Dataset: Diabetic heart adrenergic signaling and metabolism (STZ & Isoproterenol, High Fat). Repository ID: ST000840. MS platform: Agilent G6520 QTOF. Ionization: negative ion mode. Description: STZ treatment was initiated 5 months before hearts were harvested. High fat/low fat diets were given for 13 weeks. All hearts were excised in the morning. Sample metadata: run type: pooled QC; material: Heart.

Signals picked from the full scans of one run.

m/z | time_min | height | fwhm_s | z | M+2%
845.517 | 3.97 | 1.3e3 | 9 | - | -
198.065 | 3.97 | 1.2e3 | 9 | - | -
341.198 | 3.98 | 4.5e3 | 19 | 1 | -
618.454 | 3.98 | 4.3e3 | 26 | 1 | -
345.236 | 3.98 | 2.0e3 | 11 | - | -
845.507 | 3.98 | 1.4e3 | 21 | - | -
322.236 | 3.98 | 1.2e3 | 8 | - | -
1140.811 | 3.98 | 1.0e3 | 10 | - | -
821.504 | 4.00 | 4.2e3 | 37 | - | -
481.267 | 4.00 | 2.9e3 | 12 | - | -
286.256 | 4.00 | 2.7e3 | 8 | - | -
291.218 | 4.00 | 2.6e3 | 14 | - | -
492.318 | 4.00 | 1.1e3 | 11 | - | -
442.120 | 4.00 | 1.1e3 | 17 | - | -
748.500 | 4.00 | 8.9e2 | 23 | - | -
826.494 | 4.02 | 2.0e3 | 35 | - | -
751.517 | 4.02 | 9.7e2 | 5 | - | -
588.447 | 4.03 | 3.3e3 | 20 | - | -
1068.814 | 4.03 | 2.4e3 | 14 | - | -
101.018 | 4.03 | 2.1e3 | 41 | - | -
263.225 | 4.03 | 1.9e3 | 14 | - | -
823.542 | 4.03 | 1.5e3 | 23 | - | -
322.233 | 4.03 | 1.2e3 | 9 | - | -
361.219 | 4.05 | 4.2e3 | 18 | 1 | -
788.514 | 4.05 | 3.4e3 | 30 | - | -
369.103 | 4.05 | 3.1e3 | 45 | - | -
491.282 | 4.05 | 1.8e3 | 12 | - | -
585.464 | 4.07 | 4.5e3 | 14 | 1 | -
363.309 | 4.07 | 2.9e3 | 22 | - | -
804.525 | 4.07 | 1.8e3 | 31 | - | -
797.498 | 4.07 | 1.6e3 | 16 | - | -
587.479 | 4.07 | 1.5e3 | 13 | - | -
683.567 | 4.07 | 1.3e3 | 26 | - | -
657.554 | 4.07 | 1.3e3 | 38 | - | -
793.519 | 4.08 | 4.3e3 | 27 | - | -
822.533 | 4.08 | 3.5e3 | 32 | - | -
379.229 | 4.08 | 3.1e3 | 18 | - | -
71.010 | 4.08 | 2.5e3 | 32 | - | -
1069.813 | 4.08 | 1.6e3 | 11 | - | -
318.995 | 4.08 | 1.6e3 | 41 | - | -
599.423 | 4.08 | 1.5e3 | 12 | - | -
493.302 | 4.08 | 1.5e3 | 8 | - | -
318.204 | 4.08 | 1.5e3 | 6 | - | -
764.498 | 4.08 | 1.3e3 | 31 | - | -
796.499 | 4.10 | 4.2e3 | 23 | 1 | -
186.998 | 4.10 | 4.0e3 | 9 | - | -
584.453 | 4.10 | 3.0e3 | 14 | - | -
592.344 | 4.10 | 2.6e3 | 24 | 2 | -
1070.768 | 4.10 | 2.3e3 | 10 | 1 | 62
420.293 | 4.10 | 1.9e3 | 17 | - | -
789.516 | 4.10 | 1.9e3 | 29 | - | -
802.545 | 4.12 | 3.6e3 | 15 | 1 | -
161.037 | 4.12 | 3.6e3 | 30 | - | -
1066.811 | 4.12 | 3.5e3 | 14 | 1 | -
418.278 | 4.12 | 3.3e3 | 15 | - | -
143.027 | 4.12 | 2.9e3 | 66 | - | -
261.211 | 4.12 | 2.6e3 | 18 | - | -
218.024 | 4.12 | 2.2e3 | 74 | - | -
716.498 | 4.12 | 2.1e3 | 27 | - | -
824.521 | 4.12 | 1.7e3 | 27 | - | -
443.115 | 4.12 | 1.4e3 | 15 | - | -
784.467 | 4.13 | 4.5e3 | 21 | 1 | 27
271.225 | 4.13 | 3.5e3 | 15 | - | -
363.214 | 4.13 | 2.7e3 | 6 | - | -
834.491 | 4.13 | 1.6e3 | 21 | - | -
800.530 | 4.13 | 1.6e3 | 20 | - | -
1185.698 | 4.13 | 1.5e3 | 29 | 1 | -
508.287 | 4.13 | 1.4e3 | 7 | - | -
640.522 | 4.13 | 1.3e3 | 27 | - | -
658.551 | 4.13 | 1.2e3 | 35 | - | -
750.519 | 4.15 | 2.3e3 | 21 | 1 | -
1034.745 | 4.15 | 1.9e3 | 15 | 1 | -
333.197 | 4.15 | 1.8e3 | 11 | - | -
202.993 | 4.15 | 1.7e3 | 5 | - | -
558.434 | 4.15 | 1.6e3 | 8 | - | -
684.570 | 4.15 | 1.4e3 | 46 | - | -
457.264 | 4.17 | 3.0e3 | 13 | - | -
1058.747 | 4.17 | 2.0e3 | 18 | 1 | -
559.449 | 4.17 | 1.6e3 | 8 | - | -
823.541 | 4.17 | 1.4e3 | 5 | - | -
1082.744 | 4.18 | 3.1e3 | 18 | 1 | -
745.476 | 4.18 | 3.0e3 | 24 | 1 | -
237.210 | 4.18 | 2.6e3 | 6 | - | -
1106.746 | 4.18 | 2.4e3 | 16 | 1 | -
1042.805 | 4.18 | 1.5e3 | 6 | - | -
273.173 | 4.18 | 1.5e3 | 7 | - | -
555.417 | 4.18 | 1.4e3 | 5 | - | -
848.526 | 4.18 | 1.4e3 | 7 | - | -
353.193 | 4.18 | 1.1e3 | 8 | - | -
743.461 | 4.20 | 2.9e3 | 22 | - | -
1036.761 | 4.20 | 2.0e3 | 13 | 1 | -
1198.184 | 4.20 | 1.6e3 | 10 | - | -
533.437 | 4.20 | 1.5e3 | 6 | - | -
744.481 | 4.20 | 1.2e3 | 4 | - | -
434.266 | 4.20 | 1.2e3 | 7 | - | -
798.507 | 4.20 | 1.1e3 | 20 | - | -
846.556 | 4.20 | 1.1e3 | 6 | - | -
827.499 | 4.20 | 1.1e3 | 18 | - | -
762.499 | 4.20 | 8.7e2 | 6 | - | -
872.549 | 4.20 | 8.2e2 | 5 | - | -
433.265 | 4.22 | 2.3e3 | 8 | - | -
394.277 | 4.22 | 1.5e3 | 7 | - | -
313.287 | 4.22 | 1.5e3 | 9 | - | -
828.512 | 4.22 | 1.4e3 | 11 | - | -
632.470 | 4.22 | 1.0e3 | 24 | - | -
711.917 | 4.22 | 8.5e2 | 66 | - | -
829.500 | 4.22 | 8.2e2 | 7 | - | -
945.603 | 4.23 | 3.1e3 | 30 | 1 | -
850.526 | 4.23 | 2.1e3 | 37 | 1 | -
95.008 | 4.23 | 1.8e3 | 72 | - | -
685.374 | 4.23 | 1.3e3 | 28 | - | -
219.031 | 4.23 | 9.3e2 | 16 | - | -
431.247 | 4.23 | 8.2e2 | 5 | - | -
1174.183 | 4.25 | 2.6e3 | 8 | 1 | -
347.243 | 4.25 | 2.1e3 | 13 | - | -
661.372 | 4.25 | 1.9e3 | 7 | 1 | -
876.544 | 4.25 | 1.8e3 | 30 | 1 | 33
326.302 | 4.25 | 1.4e3 | 7 | - | -
205.186 | 4.25 | 1.4e3 | 11 | - | -
844.516 | 4.25 | 1.1e3 | 8 | - | -
422.213 | 4.25 | 1.1e3 | 26 | - | -
923.469 | 4.25 | 9.8e2 | 14 | - | -
475.270 | 4.25 | 8.7e2 | 8 | - | -
297.128 | 4.27 | 3.2e3 | 33 | - | -
467.300 | 4.27 | 2.8e3 | 9 | 1 | -
557.271 | 4.27 | 2.8e3 | 15 | - | -
921.599 | 4.27 | 1.6e3 | 44 | 1 | -
744.467 | 4.27 | 1.5e3 | 13 | - | -
848.518 | 4.27 | 1.5e3 | 18 | - | -
335.204 | 4.27 | 1.1e3 | 15 | - | -
359.104 | 4.27 | 1.0e3 | 19 | - | -
130.183 | 4.27 | 8.9e2 | 14 | - | -
557.266 | 4.28 | 2.5e3 | 15 | - | -
174.021 | 4.28 | 1.7e3 | 22 | - | -
820.492 | 4.28 | 1.7e3 | 13 | - | -
852.523 | 4.28 | 1.4e3 | 18 | - | -
535.285 | 4.30 | 3.3e3 | 14 | 1 | 28
609.353 | 4.30 | 1.4e3 | 25 | - | -
176.031 | 4.30 | 1.4e3 | 26 | - | -
897.598 | 4.30 | 9.7e2 | 32 | - | -
1172.170 | 4.30 | 8.1e2 | 7 | - | -
85.024 | 4.31 | 2.9e3 | 69 | - | -
243.203 | 4.31 | 1.6e3 | 9 | - | -
124.000 | 4.31 | 1.6e3 | 36 | - | -
120.032 | 4.31 | 1.4e3 | 20 | - | -
271.215 | 4.33 | 4.0e3 | 12 | 1 | -
174.024 | 4.33 | 1.8e3 | 6 | - | -
407.143 | 4.33 | 1.4e3 | 11 | - | -
138.012 | 4.33 | 1.2e3 | 8 | - | -
198.064 | 4.35 | 2.4e3 | 27 | - | -
156.055 | 4.35 | 2.2e3 | 26 | - | -
533.268 | 4.35 | 1.8e3 | 16 | - | -
271.094 | 4.35 | 1.6e3 | 11 | - | -
323.238 | 4.35 | 1.5e3 | 16 | - | -
146.073 | 4.35 | 1.1e3 | 29 | - | -
872.551 | 4.35 | 9.0e2 | 13 | - | -
447.117 | 4.36 | 4.3e3 | 14 | 1 | -
247.158 | 4.36 | 4.1e3 | 13 | 1 | -
479.156 | 4.36 | 1.2e3 | 51 | - | -
235.158 | 4.38 | 1.5e3 | 13 | - | -
642.532 | 4.38 | 8.3e2 | 37 | - | -
211.069 | 4.40 | 2.1e3 | 60 | - | -
1148.170 | 4.40 | 1.5e3 | 11 | - | -
573.377 | 4.40 | 1.3e3 | 26 | - | -
439.268 | 4.40 | 1.0e3 | 12 | - | -
321.227 | 4.41 | 3.6e3 | 18 | 1 | -
223.980 | 4.41 | 8.9e2 | 8 | - | -
531.254 | 4.43 | 2.5e3 | 17 | 1 | -
465.124 | 4.43 | 1.9e3 | 15 | - | -
176.034 | 4.43 | 1.2e3 | 9 | - | -
554.145 | 4.43 | 1.0e3 | 9 | - | -
367.256 | 4.43 | 9.8e2 | 10 | - | -
512.287 | 4.45 | 2.5e3 | 18 | - | -
332.253 | 4.45 | 1.7e3 | 41 | - | -
960.594 | 4.45 | 1.4e3 | 20 | - | -
172.951 | 4.45 | 1.1e3 | 7 | - | -
1112.949 | 4.45 | 1.1e3 | 272 | - | -
190.975 | 4.45 | 1.1e3 | 8 | - | -
834.489 | 4.45 | 1.0e3 | 55 | - | -
224.053 | 4.45 | 1.0e3 | 15 | - | -
168.015 | 4.45 | 8.9e2 | 14 | - | -
554.140 | 4.45 | 8.7e2 | 10 | - | -
285.088 | 4.46 | 3.1e3 | 34 | - | -
555.139 | 4.46 | 1.5e3 | 17 | - | -
233.144 | 4.46 | 1.4e3 | 15 | - | -
170.001 | 4.46 | 1.0e3 | 6 | - | -
360.992 | 4.46 | 9.1e2 | 31 | - | -
449.133 | 4.48 | 1.3e3 | 22 | - | -
897.606 | 4.48 | 1.0e3 | 15 | - | -
852.513 | 4.48 | 8.9e2 | 19 | - | -
309.191 | 4.50 | 4.3e3 | 6 | - | -
311.120 | 4.50 | 3.3e3 | 16 | - | -
599.210 | 4.50 | 2.6e3 | 60 | 1 | -
959.590 | 4.50 | 2.5e3 | 23 | - | -
1037.041 | 4.50 | 2.0e3 | 34 | 1 | -
359.208 | 4.50 | 2.0e3 | 20 | 1 | -
311.206 | 4.51 | 2.3e3 | 16 | - | -
215.114 | 4.51 | 2.3e3 | 5 | - | -
211.158 | 4.51 | 1.8e3 | 21 | - | -
407.140 | 4.51 | 1.5e3 | 53 | - | -
